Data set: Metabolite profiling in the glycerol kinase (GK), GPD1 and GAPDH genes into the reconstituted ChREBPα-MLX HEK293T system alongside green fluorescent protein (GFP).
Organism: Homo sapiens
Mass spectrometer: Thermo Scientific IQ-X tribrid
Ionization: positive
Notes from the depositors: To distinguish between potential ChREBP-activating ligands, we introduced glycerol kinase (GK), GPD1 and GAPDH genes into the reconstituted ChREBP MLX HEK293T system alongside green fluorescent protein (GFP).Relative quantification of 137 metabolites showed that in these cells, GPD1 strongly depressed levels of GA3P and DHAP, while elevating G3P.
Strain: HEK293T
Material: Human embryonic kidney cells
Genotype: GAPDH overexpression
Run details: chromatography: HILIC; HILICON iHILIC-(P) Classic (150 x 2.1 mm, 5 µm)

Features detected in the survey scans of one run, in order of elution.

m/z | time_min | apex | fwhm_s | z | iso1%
611.103 | 8.62 | 5.2e4 | 11 | - | -
547.984 | 8.62 | 5.2e4 | 9 | - | -
202.071 | 8.65 | 2.8e5 | 21 | - | -
348.071 | 8.65 | 2.6e5 | 12 | - | -
170.058 | 8.65 | 2.1e5 | 29 | - | -
142.027 | 8.65 | 1.8e5 | 8 | - | -
247.094 | 8.65 | 1.8e5 | 8 | 1 | 12
356.102 | 8.65 | 9.3e4 | 6 | - | -
639.125 | 8.65 | 7.4e4 | 8 | - | -
164.074 | 8.65 | 4.6e4 | 6 | - | -
194.049 | 8.65 | 4.3e4 | 12 | - | -
70.065 | 8.67 | 4.1e5 | 9 | - | -
83.060 | 8.67 | 4.0e5 | 31 | - | -
166.086 | 8.67 | 3.9e5 | 11 | 1 | 6
74.060 | 8.67 | 3.9e5 | 34 | - | -
84.044 | 8.67 | 3.6e5 | 9 | - | -
133.074 | 8.67 | 2.8e5 | 9 | - | -
465.994 | 8.67 | 2.6e5 | 12 | - | -
126.022 | 8.67 | 2.5e5 | 9 | - | -
182.081 | 8.67 | 2.3e5 | 12 | - | -
220.118 | 8.67 | 2.1e5 | 6 | - | -
450.020 | 8.67 | 1.7e5 | 11 | - | -
239.106 | 8.67 | 1.5e5 | 9 | - | -
162.076 | 8.67 | 1.5e5 | 34 | - | -
219.098 | 8.67 | 1.3e5 | 8 | - | -
346.021 | 8.67 | 1.3e5 | 8 | - | -
172.153 | 8.67 | 1.3e5 | 26 | - | -
160.133 | 8.67 | 1.2e5 | 8 | - | -
291.119 | 8.67 | 1.2e5 | 6 | - | -
187.127 | 8.67 | 1.1e5 | 47 | - | -
187.072 | 8.67 | 9.6e4 | 9 | - | -
413.117 | 8.67 | 9.0e4 | 6 | - | -
120.102 | 8.67 | 8.1e4 | 16 | - | -
133.105 | 8.67 | 6.8e4 | 8 | - | -
97.029 | 8.67 | 6.8e4 | 8 | - | -
352.093 | 8.67 | 6.7e4 | 8 | - | -
117.102 | 8.67 | 6.6e4 | 25 | - | -
141.066 | 8.67 | 6.2e4 | 14 | - | -
333.087 | 8.67 | 5.9e4 | 8 | - | -
376.136 | 8.67 | 5.3e4 | 6 | - | -
